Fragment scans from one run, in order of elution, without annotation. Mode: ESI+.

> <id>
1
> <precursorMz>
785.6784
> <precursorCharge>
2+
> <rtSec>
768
86.0962:8,
124.9998:3,
146.9815:3,
184.0730:100

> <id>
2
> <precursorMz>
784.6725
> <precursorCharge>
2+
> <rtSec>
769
57.0700:3,
71.0854:3,
86.0963:15,
95.0851:4,
120.9659:4,
124.9997:4,
146.9815:23,
184.0731:100,
185.0767:8,
579.5292:5,
601.5143:7,
643.5580:3

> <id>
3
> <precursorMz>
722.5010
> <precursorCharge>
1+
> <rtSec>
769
59.0604:12,
60.0557:100,
184.0733:4

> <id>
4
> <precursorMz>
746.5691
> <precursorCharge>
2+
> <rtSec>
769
57.0701:3,
86.0962:7,
95.0852:3,
184.0730:100,
605.5480:15

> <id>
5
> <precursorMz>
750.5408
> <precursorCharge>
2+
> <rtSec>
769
55.0543:3,
57.0699:8,
67.0542:8,
69.0333:4,
69.0698:7,
71.0854:7,
81.0696:11,
83.0853:9,
85.1008:4,
86.0962:6,
93.0697:6,
95.0854:13,
97.1008:7,
109.1008:7,
120.9658:22,
121.1008:6,
123.1164:5,
164.0077:20,
184.0730:100,
185.0763:12,
609.5636:25,
707.4970:8

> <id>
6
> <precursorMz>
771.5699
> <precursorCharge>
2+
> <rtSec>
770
57.0700:4,
81.0697:4,
86.0963:9,
95.0854:3,
124.9995:4,
184.0730:100,
185.0768:6,
341.3036:4,
342.3086:5,
630.5502:6

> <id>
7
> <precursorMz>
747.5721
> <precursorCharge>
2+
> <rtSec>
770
57.0700:7,
67.0541:4,
69.0697:5,
71.0854:6,
81.0698:6,
83.0854:5,
85.1009:4,
86.0962:7,
95.0853:10,
97.1010:6,
109.1011:5,
124.9994:4,
184.0729:100,
185.0763:14,
605.5463:3,
606.5516:36

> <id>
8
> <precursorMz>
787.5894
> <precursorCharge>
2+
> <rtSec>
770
86.0962:10,
120.9659:3,
124.9997:3,
146.9817:11,
184.0730:100,
185.0769:6,
604.5226:3

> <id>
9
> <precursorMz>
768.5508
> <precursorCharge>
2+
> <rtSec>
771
57.0699:3,
67.0541:3,
71.0856:4,
81.0697:4,
86.0962:8,
95.0852:6,
120.9659:18,
146.9818:4,
164.0078:19,
184.0730:100,
185.0765:8,
605.5484:7,
627.5298:10

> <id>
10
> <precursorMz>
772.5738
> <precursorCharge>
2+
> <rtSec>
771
86.0962:7,
184.0730:100

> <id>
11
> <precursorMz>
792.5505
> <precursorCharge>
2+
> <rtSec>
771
86.0962:10,
120.9658:12,
124.9994:4,
146.9814:8,
164.0079:12,
184.0730:100,
185.0765:13,
651.5302:14

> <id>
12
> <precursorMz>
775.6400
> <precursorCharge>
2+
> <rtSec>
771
86.0962:8,
120.9658:8,
124.9996:4,
164.0079:6,
184.0729:100,
185.0768:4,
634.5178:4,
732.4965:4

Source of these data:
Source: Homo sapiens
Mass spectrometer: Thermo Q Exactive Orbitrap
Run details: method: reversed phase C18, positive mode; strain: A549; material: lung cancer cells; time: 24 hours; genotype: wild type; treatment: 10pc FBS and [U-13C6] glucose
Project: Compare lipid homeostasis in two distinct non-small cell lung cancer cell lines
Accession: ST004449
